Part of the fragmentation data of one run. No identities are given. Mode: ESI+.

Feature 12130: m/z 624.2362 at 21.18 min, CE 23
-----
[79.1150, 26]
[83.8977, 20]
[202.0780, 100]
[239.0953, 30]
[373.1532, 27]
[408.0245, 21]
[503.0591, 24]
[527.6762, 23]
-----

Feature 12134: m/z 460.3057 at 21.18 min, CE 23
-----
[52.0732, 22]
[61.9471, 24]
[179.1040, 26]
[202.0781, 100]
[392.1305, 21]
-----

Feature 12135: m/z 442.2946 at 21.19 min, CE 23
-----
[58.8882, 22]
[92.0114, 21]
[98.0142, 22]
[142.8639, 23]
[202.0779, 90]
[223.7642, 22]
[347.1374, 23]
[417.0966, 26]
[442.3007, 100]
-----

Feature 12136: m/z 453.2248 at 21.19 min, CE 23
-----
[57.0700, 4]
[68.0859, 3]
[81.0699, 4]
[95.0855, 5]
[115.8980, 3]
[127.1117, 3]
[155.1429, 7]
[183.1740, 5]
[202.0776, 9]
[453.2242, 100]
-----

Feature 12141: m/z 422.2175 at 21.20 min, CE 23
-----
[59.0409, 16]
[104.0056, 15]
[185.1486, 15]
[202.0779, 100]
[249.2048, 18]
[290.0506, 17]
[328.1851, 17]
[363.7897, 49]
[389.2047, 16]
-----

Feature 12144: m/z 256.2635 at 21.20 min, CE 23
-----
[256.2633, 100]
-----

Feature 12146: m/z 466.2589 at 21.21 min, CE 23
-----
[54.9740, 17]
[125.1335, 19]
[202.0784, 100]
[347.9855, 21]
[381.1671, 30]
[393.6736, 22]
-----

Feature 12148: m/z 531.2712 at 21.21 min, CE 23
-----
[148.0198, 3]
[162.2046, 3]
[202.0779, 13]
[203.8266, 3]
[272.2729, 3]
[319.1172, 3]
[332.0219, 3]
[440.3752, 3]
[494.2405, 3]
[531.2719, 100]
-----

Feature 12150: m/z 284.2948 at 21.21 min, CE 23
-----
[202.0777, 1]
[284.2947, 100]
-----

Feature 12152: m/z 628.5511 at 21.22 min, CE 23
-----
[140.9787, 17]
[146.8951, 19]
[202.0781, 100]
[256.2975, 19]
[310.8707, 20]
[334.1930, 21]
[375.7889, 17]
[382.9385, 23]
[415.2549, 25]
-----

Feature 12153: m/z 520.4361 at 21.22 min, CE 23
-----
[202.0777, 100]
[214.1521, 25]
[233.9593, 24]
[313.1316, 25]
[328.0287, 33]
[411.2478, 28]
-----

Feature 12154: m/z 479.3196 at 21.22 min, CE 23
-----
[52.0829, 20]
[84.9854, 21]
[141.8401, 26]
[202.0780, 100]
[306.7597, 21]
-----

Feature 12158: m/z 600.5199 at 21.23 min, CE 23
-----
[78.9814, 18]
[86.0129, 15]
[127.9009, 19]
[133.0859, 29]
[202.0775, 100]
[237.0741, 19]
[447.9309, 16]
[469.2053, 17]
-----

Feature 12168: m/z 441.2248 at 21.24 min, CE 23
-----
[202.0777, 2]
[441.2246, 100]
-----

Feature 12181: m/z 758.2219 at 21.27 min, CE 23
-----
[202.0776, 22]
[221.0849, 14]
[239.0950, 17]
[281.0513, 32]
[299.0620, 100]
[355.0700, 50]
[359.0290, 33]
[415.0357, 44]
[429.0891, 66]
[503.1071, 53]
-----

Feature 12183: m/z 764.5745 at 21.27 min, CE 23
-----
[102.1278, 100]
[109.0417, 6]
[202.0783, 26]
[396.1500, 6]
[396.7867, 6]
[471.5754, 6]
[524.3937, 6]
[607.3897, 14]
[663.4528, 23]
[729.8370, 6]
-----

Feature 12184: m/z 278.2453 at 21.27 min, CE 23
-----
[104.0154, 15]
[202.0775, 74]
[213.0314, 17]
[278.2455, 100]
-----

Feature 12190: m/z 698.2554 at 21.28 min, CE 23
-----
[102.1277, 100]
[166.8248, 17]
[202.0780, 74]
[221.0844, 24]
[239.0948, 37]
[295.1044, 36]
[369.1214, 36]
[481.4255, 30]
[509.4558, 35]
[537.4858, 36]
-----

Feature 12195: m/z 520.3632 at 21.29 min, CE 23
-----
[86.0301, 24]
[178.8358, 24]
[202.0776, 100]
[280.8232, 24]
[420.3552, 27]
[506.1971, 26]
-----

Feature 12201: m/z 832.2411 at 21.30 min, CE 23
-----
[202.0780, 24]
[221.0852, 16]
[239.0950, 13]
[281.0520, 14]
[299.0623, 25]
[355.0699, 100]
[359.0299, 19]
[377.3760, 7]
[415.0369, 18]
[429.0898, 23]
-----

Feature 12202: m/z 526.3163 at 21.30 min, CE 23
-----
[75.9472, 14]
[107.9667, 15]
[133.0858, 20]
[159.9285, 12]
[176.8505, 12]
[202.0781, 63]
[327.2004, 28]
[371.2727, 12]
[405.1086, 12]
[441.2243, 100]
-----

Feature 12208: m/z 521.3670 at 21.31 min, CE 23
-----
[57.0080, 19]
[96.9692, 20]
[143.0867, 21]
[143.8936, 19]
[174.9687, 20]
[186.1466, 18]
[202.0777, 100]
[284.8839, 21]
[453.2258, 20]
-----

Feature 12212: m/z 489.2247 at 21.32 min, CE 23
-----
[175.8973, 1]
[202.0781, 2]
[377.1878, 1]
[433.2484, 1]
[489.2245, 100]
-----

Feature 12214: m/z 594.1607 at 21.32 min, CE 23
-----
[91.9394, 24]
[108.0266, 19]
[113.0370, 20]
[173.0010, 22]
[184.0178, 22]
[202.0775, 100]
[217.1799, 22]
[316.9761, 26]
[327.3394, 19]
[526.2745, 27]
-----

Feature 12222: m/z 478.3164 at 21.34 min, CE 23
-----
[58.1803, 28]
[59.7258, 27]
[63.7336, 26]
[77.6809, 27]
[86.4128, 27]
[128.0440, 25]
[178.3922, 38]
[196.7509, 27]
[202.0778, 100]
[321.1461, 28]
-----

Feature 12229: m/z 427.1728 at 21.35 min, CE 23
-----
[155.1430, 1]
[179.0355, 1]
[202.0776, 6]
[203.0829, 1]
[218.7543, 1]
[230.2346, 1]
[235.8862, 1]
[241.0802, 1]
[327.0761, 1]
[427.1726, 100]
-----

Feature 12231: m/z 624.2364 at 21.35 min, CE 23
-----
[95.0371, 24]
[103.0552, 22]
[202.0781, 100]
[225.0437, 31]
[295.1036, 31]
[364.8262, 31]
-----

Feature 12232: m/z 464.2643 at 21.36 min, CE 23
-----
[93.8745, 23]
[181.1830, 22]
[202.0784, 100]
[214.0477, 22]
[239.9290, 20]
[374.3884, 21]
[398.3558, 23]
[421.1047, 25]
-----

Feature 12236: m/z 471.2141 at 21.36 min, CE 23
-----
[70.9048, 2]
[202.0775, 9]
[237.1343, 2]
[266.1695, 2]
[302.7650, 2]
[306.2867, 2]
[405.3214, 3]
[409.4308, 2]
[453.1894, 2]
[471.2142, 100]
-----

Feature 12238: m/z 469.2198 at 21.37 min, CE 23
-----
[112.0898, 3]
[122.0295, 2]
[158.1698, 3]
[174.1854, 2]
[202.0777, 10]
[341.3481, 2]
[387.9368, 3]
[447.3110, 2]
[469.2198, 100]
-----

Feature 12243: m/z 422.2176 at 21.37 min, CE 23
-----
[67.9976, 21]
[130.9167, 24]
[154.0661, 20]
[170.0602, 26]
[202.0776, 100]
[264.1677, 21]
[337.7691, 22]
[363.7913, 49]
[381.8015, 30]
-----

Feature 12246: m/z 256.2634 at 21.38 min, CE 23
-----
[256.1858, 1]
[256.2633, 100]
-----

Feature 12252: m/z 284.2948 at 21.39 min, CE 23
-----
[202.0776, 1]
[284.2947, 100]
-----

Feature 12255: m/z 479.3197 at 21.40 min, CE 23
-----
[84.8867, 30]
[202.0780, 100]
[246.1938, 30]
-----

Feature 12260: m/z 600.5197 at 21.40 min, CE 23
-----
[63.9885, 18]
[77.0430, 16]
[202.0779, 100]
[393.1811, 17]
[413.2181, 19]
[423.3179, 19]
-----

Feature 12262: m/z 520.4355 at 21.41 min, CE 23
-----
[56.0167, 20]
[98.8761, 23]
[184.1513, 21]
[202.0778, 100]
[277.3430, 22]
[299.0648, 25]
[330.8090, 21]
[409.4529, 22]
-----

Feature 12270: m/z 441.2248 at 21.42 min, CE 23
-----
[202.0779, 2]
[441.2245, 100]
-----

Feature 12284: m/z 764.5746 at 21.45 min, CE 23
-----
[95.8812, 5]
[102.1277, 100]
[169.0840, 4]
[202.0784, 21]
[248.0763, 5]
[607.3931, 16]
[663.4561, 18]
[684.7495, 5]
-----

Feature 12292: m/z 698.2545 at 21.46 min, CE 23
-----
[102.1278, 100]
[202.0775, 54]
[221.0849, 31]
[239.0947, 29]
[295.1033, 30]
[331.8610, 22]
[369.1204, 22]
[481.4267, 38]
[509.4559, 59]
[537.4885, 24]
-----

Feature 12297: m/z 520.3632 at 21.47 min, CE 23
-----
[58.0255, 23]
[66.0810, 20]
[77.9389, 23]
[202.0776, 100]
[400.1834, 27]
[423.9065, 24]
[475.8591, 22]
-----

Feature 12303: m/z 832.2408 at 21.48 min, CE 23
-----
[202.0777, 33]
[221.0851, 8]
[239.0958, 16]
[281.0514, 17]
[299.0625, 28]
[355.0701, 100]
[359.0280, 10]
[415.0354, 10]
[429.0887, 21]
[503.1077, 12]
-----

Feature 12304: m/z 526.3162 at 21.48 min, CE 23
-----
[107.9674, 17]
[122.9105, 16]
[183.0450, 15]
[202.0780, 59]
[277.1560, 16]
[277.2992, 15]
[327.2008, 41]
[420.2090, 20]
[441.2244, 100]
[504.2568, 16]
-----

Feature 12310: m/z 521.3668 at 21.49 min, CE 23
-----
[202.0774, 100]
[297.9310, 19]
[300.8188, 19]
[350.9915, 18]
[464.2123, 21]
-----

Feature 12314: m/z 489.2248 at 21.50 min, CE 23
-----
[117.9721, 1]
[119.9805, 1]
[202.0780, 4]
[377.1886, 2]
[433.2491, 1]
[489.2246, 100]
-----

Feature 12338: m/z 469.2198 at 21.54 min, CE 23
-----
[72.0670, 2]
[142.9683, 3]
[162.8869, 3]
[202.0777, 14]
[261.9241, 2]
[277.7712, 3]
[469.2197, 100]
-----

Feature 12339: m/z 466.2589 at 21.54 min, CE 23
-----
[53.9984, 19]
[121.0901, 20]
[124.8999, 22]
[147.1602, 21]
[199.0205, 20]
[202.0777, 100]
[272.8155, 21]
[362.2746, 20]
[381.1673, 39]
[400.3470, 22]
-----

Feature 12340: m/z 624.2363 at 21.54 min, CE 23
-----
[202.0775, 100]
[203.0830, 28]
[295.1037, 35]
[347.0374, 27]
[490.5499, 28]
[499.2759, 31]
[588.0887, 32]
-----

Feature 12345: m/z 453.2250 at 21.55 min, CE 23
-----
[81.0698, 5]
[89.0596, 4]
[95.0855, 6]
[109.1010, 3]
[127.1116, 4]
[183.1749, 4]
[202.0780, 8]
[408.7888, 4]
[426.7960, 4]
[453.2243, 100]
-----

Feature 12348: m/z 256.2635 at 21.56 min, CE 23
-----
[256.1860, 1]
[256.2634, 100]
-----

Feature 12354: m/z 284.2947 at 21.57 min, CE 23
-----
[202.0778, 1]
[284.2946, 100]
-----

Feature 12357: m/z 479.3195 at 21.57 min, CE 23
-----
[202.0776, 100]
[274.9748, 23]
[313.9414, 20]
-----

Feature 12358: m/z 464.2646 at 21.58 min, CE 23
-----
[72.0649, 20]
[77.0385, 18]
[77.9395, 18]
[90.9816, 20]
[188.1744, 20]
[202.0775, 100]
[225.9404, 20]
-----

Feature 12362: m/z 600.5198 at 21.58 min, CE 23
-----
[133.0861, 19]
[202.0780, 100]
[203.0813, 16]
[221.1390, 15]
[434.3714, 19]
-----

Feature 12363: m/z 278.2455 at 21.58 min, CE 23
-----
[50.0351, 13]
[149.0234, 30]
[202.0778, 75]
[278.2454, 100]
-----

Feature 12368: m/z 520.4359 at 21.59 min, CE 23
-----
[66.9071, 27]
[76.9789, 24]
[105.8720, 25]
[178.1172, 31]
[202.0779, 100]
[294.2620, 29]
[301.3414, 30]
[353.7816, 26]
-----

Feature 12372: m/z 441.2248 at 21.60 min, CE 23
-----
[202.0783, 2]
[441.2245, 100]
-----

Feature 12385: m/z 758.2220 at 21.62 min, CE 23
-----
[202.0781, 19]
[221.0843, 22]
[239.0951, 19]
[281.0511, 39]
[299.0620, 100]
[355.0701, 46]
[359.0289, 32]
[415.0375, 39]
[429.0890, 58]
[503.1081, 54]
-----

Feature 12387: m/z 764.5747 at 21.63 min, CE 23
-----
[102.1277, 100]
[202.0782, 20]
[288.3064, 5]
[428.1723, 5]
[479.8989, 6]
[551.3245, 6]
[607.3914, 12]
[663.4559, 22]
[728.2743, 5]
-----

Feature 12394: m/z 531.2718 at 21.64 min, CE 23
-----
[202.0779, 17]
[203.0799, 3]
[254.0004, 3]
[266.1747, 4]
[418.7774, 4]
[474.0685, 3]
[531.2715, 100]
-----

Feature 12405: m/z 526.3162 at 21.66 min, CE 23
-----
[66.9033, 11]
[107.9668, 20]
[123.9107, 10]
[133.0858, 17]
[134.0026, 10]
[202.0780, 44]
[327.2019, 21]
[441.2248, 100]
-----

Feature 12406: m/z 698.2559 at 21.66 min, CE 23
-----
[102.1279, 100]
[202.0777, 82]
[225.0427, 23]
[239.0950, 34]
[295.1040, 56]
[369.1230, 56]
[453.3916, 21]
[481.4234, 27]
[509.4556, 51]
[537.4882, 24]
-----

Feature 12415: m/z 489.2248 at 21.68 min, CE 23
-----
[202.0774, 4]
[433.2493, 1]
[487.4386, 1]
[489.2244, 100]
-----

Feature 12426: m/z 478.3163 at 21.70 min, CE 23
-----
[168.9939, 23]
[202.0780, 100]
[203.0820, 22]
[205.1734, 24]
[209.1014, 23]
[266.7564, 26]
[454.3902, 26]
-----

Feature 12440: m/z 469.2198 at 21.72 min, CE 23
-----
[92.0437, 3]
[96.8805, 3]
[105.1233, 3]
[178.1029, 3]
[196.1668, 3]
[202.0774, 13]
[469.2195, 100]
-----

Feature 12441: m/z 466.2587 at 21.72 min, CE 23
-----
[90.9768, 28]
[126.1026, 26]
[202.0777, 100]
[203.0818, 24]
[254.0273, 20]
[381.1658, 33]
-----

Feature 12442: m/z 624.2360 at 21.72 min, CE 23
-----
[125.0117, 28]
[202.0779, 100]
[214.2667, 31]
[257.0182, 30]
[348.1575, 33]
[588.5197, 30]
-----

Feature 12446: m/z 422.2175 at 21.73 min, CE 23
-----
[53.0005, 26]
[74.9492, 28]
[76.9725, 25]
[107.8731, 26]
[111.9020, 32]
[156.9509, 30]
[187.7796, 31]
[202.0778, 100]
[261.1099, 32]
[363.7897, 81]
-----

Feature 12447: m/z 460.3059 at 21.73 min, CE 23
-----
[91.1055, 21]
[125.0519, 23]
[202.0771, 100]
-----

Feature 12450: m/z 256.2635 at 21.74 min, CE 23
-----
[256.0464, 1]
[256.1858, 1]
[256.2633, 100]
-----

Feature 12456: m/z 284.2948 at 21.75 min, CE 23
-----
[202.0776, 1]
[284.2947, 100]
-----

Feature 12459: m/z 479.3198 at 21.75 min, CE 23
-----
[57.0612, 24]
[101.0621, 20]
[152.0554, 22]
[164.8810, 24]
[202.0773, 100]
[206.2054, 26]
[210.0251, 21]
[392.4648, 24]
[421.0544, 20]
[449.4435, 22]
-----

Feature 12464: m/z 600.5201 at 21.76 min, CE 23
-----
[130.0907, 19]
[133.0863, 25]
[148.1853, 21]
[148.9287, 19]
[196.1116, 19]
[202.0779, 100]
[353.2090, 19]
[424.0064, 21]
[474.0761, 24]
[508.6033, 19]
-----

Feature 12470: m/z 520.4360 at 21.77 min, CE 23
-----
[104.0874, 22]
[105.9276, 19]
[106.9132, 21]
[201.8733, 25]
[202.0773, 100]
[286.3176, 18]
[289.1570, 19]
-----

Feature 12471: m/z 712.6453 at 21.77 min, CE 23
-----
[91.9513, 20]
[113.1523, 16]
[146.0470, 16]
[190.0594, 20]
[202.0777, 100]
[288.0715, 17]
[303.9982, 17]
-----

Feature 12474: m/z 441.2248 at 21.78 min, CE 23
-----
[202.0782, 2]
[441.2246, 100]
-----

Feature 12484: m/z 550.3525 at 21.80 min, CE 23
-----
[64.9307, 22]
[122.9087, 23]
[146.9658, 21]
[202.0784, 100]
[227.9146, 22]
[238.8521, 26]
[298.9574, 22]
-----

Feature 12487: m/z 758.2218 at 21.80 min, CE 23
-----
[202.0782, 15]
[221.0840, 17]
[239.0950, 22]
[281.0513, 36]
[299.0617, 100]
[355.0701, 45]
[359.0283, 32]
[415.0368, 45]
[429.0884, 53]
[503.1073, 49]
-----

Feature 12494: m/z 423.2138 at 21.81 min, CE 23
-----
[89.0598, 2]
[103.9689, 1]
[116.9561, 1]
[153.8219, 1]
[202.0774, 5]
[271.1549, 1]
[291.9815, 1]
[363.7911, 2]
[381.8000, 2]
[423.2141, 100]
-----

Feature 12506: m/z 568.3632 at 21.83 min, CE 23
-----
[102.5321, 23]
[202.0781, 100]
[214.6859, 23]
[483.2695, 52]
-----

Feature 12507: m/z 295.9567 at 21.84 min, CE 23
-----
[54.0770, 21]
[90.9766, 62]
[202.0777, 100]
[203.0826, 20]
[235.1376, 22]
[261.9391, 21]
-----

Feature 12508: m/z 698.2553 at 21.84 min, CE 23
-----
[102.1278, 100]
[202.0779, 87]
[221.0842, 52]
[239.0953, 49]
[295.1038, 75]
[334.3836, 30]
[369.1222, 41]
[483.7256, 25]
[496.7799, 24]
[509.4555, 44]
-----

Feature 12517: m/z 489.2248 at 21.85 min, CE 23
-----
[67.0107, 1]
[67.9263, 1]
[202.0776, 4]
[377.1859, 1]
[489.2243, 100]
-----

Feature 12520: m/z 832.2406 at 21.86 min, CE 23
-----
[202.0780, 35]
[221.0854, 20]
[239.0957, 17]
[281.0516, 15]
[299.0617, 33]
[355.0701, 100]
[415.0366, 16]
[429.0876, 10]
[675.4111, 9]
[748.6252, 9]
-----

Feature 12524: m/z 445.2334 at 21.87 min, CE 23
-----
[126.1488, 2]
[141.9573, 2]
[142.1000, 2]
[153.0311, 2]
[202.0780, 11]
[202.0882, 2]
[336.9362, 2]
[359.0290, 6]
[380.7534, 2]
[445.2329, 100]
-----

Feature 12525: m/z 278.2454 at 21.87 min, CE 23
-----
[65.9447, 11]
[73.9690, 11]
[76.9968, 14]
[80.9480, 13]
[90.9768, 10]
[149.0237, 14]
[188.9651, 11]
[202.0779, 49]
[278.2453, 100]
-----

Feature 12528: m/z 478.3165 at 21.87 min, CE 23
-----
[74.9897, 22]
[79.0892, 21]
[109.1097, 18]
[156.1680, 18]
[202.0773, 100]
[224.2571, 20]
[272.8631, 19]
[274.8593, 18]
-----

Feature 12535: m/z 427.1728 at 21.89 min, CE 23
-----
[80.9567, 1]
[90.9764, 2]
[116.0225, 1]
[200.1250, 1]
[202.0778, 7]
[242.7732, 2]
[427.1724, 100]
-----

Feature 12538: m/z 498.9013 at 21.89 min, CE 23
-----
[133.0858, 15]
[202.0774, 39]
[205.0369, 10]
[226.9520, 28]
[239.1127, 10]
[327.2006, 11]
[441.2233, 9]
[457.3886, 20]
[475.3995, 100]
[481.3738, 34]
-----

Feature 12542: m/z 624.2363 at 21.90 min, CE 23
-----
[90.1234, 21]
[202.0776, 100]
[203.0803, 32]
[226.9516, 31]
[265.1059, 24]
[295.1020, 29]
[436.2177, 23]
[571.3815, 26]
[590.6783, 23]
[603.5268, 22]
-----

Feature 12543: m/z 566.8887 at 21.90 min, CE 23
-----
[62.0230, 16]
[83.9119, 21]
[114.0604, 21]
[123.8576, 20]
[202.0778, 100]
[226.9514, 60]
[286.1718, 18]
[484.5250, 20]
-----

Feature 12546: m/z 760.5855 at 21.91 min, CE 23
-----
[184.0733, 100]
[202.0781, 20]
[281.0514, 18]
[299.0615, 51]
[300.0618, 25]
[301.0587, 35]
[417.0329, 22]
[431.0855, 28]
[505.1041, 31]
[760.5852, 20]
-----

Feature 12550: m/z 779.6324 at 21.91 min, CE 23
-----
[138.0966, 14]
[184.0730, 100]
[202.0778, 57]
[561.7496, 16]
[733.1749, 16]
[779.6307, 38]
-----

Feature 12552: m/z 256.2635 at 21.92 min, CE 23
-----
[202.0776, 1]
[256.2631, 100]
-----

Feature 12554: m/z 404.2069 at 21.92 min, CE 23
-----
[65.9290, 31]
[111.1186, 25]
[147.0048, 26]
[147.8338, 24]
[200.9521, 57]
[202.0776, 100]
[232.8966, 26]
[273.7476, 28]
[316.7014, 26]
[404.2057, 38]
-----

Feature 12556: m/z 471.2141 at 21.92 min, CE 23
-----
[60.0434, 2]
[202.0777, 11]
[203.0806, 3]
[242.1599, 2]
[256.2448, 2]
[281.3223, 2]
[316.8097, 2]
[405.3185, 2]
[471.2135, 100]
-----

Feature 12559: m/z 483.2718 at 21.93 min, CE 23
-----
[182.1037, 2]
[202.0775, 8]
[203.0822, 2]
[360.1140, 1]
[399.9801, 2]
[483.2711, 100]
-----

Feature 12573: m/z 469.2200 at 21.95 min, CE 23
-----
[52.0687, 3]
[83.8912, 3]
[91.9499, 3]
[202.0776, 12]
[203.0811, 5]
[277.2551, 3]
[336.2756, 3]
[402.9655, 3]
[462.0931, 3]
[469.2191, 100]
-----

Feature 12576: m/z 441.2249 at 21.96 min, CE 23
-----
[202.0774, 2]
[273.1962, 1]
[441.2243, 100]
-----

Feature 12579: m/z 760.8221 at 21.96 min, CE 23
-----
[184.0733, 55]
[202.0781, 34]
[299.0619, 100]
[300.0622, 50]
[301.0605, 41]
[417.0352, 41]
[429.0886, 27]
[430.0891, 28]
[431.0865, 53]
[505.1035, 42]
-----

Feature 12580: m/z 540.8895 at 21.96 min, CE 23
-----
[118.0040, 26]
[200.9526, 75]
[202.0780, 100]
[216.7975, 22]
[289.2867, 27]
[301.7807, 22]
[327.2019, 29]
[336.9284, 60]
[356.9121, 23]
[452.7388, 22]
-----

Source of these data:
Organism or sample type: Homo sapiens
Acquired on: Thermo Orbitrap Exploris 240
Study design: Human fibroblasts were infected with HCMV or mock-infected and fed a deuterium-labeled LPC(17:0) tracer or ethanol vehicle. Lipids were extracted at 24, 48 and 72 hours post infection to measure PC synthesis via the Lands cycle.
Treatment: HCMV infection (TB40/E-GFP)
Time: 24 hours post infection
Material: cultured fibroblast cells
Strain: HFF-hTERT fibroblasts
Data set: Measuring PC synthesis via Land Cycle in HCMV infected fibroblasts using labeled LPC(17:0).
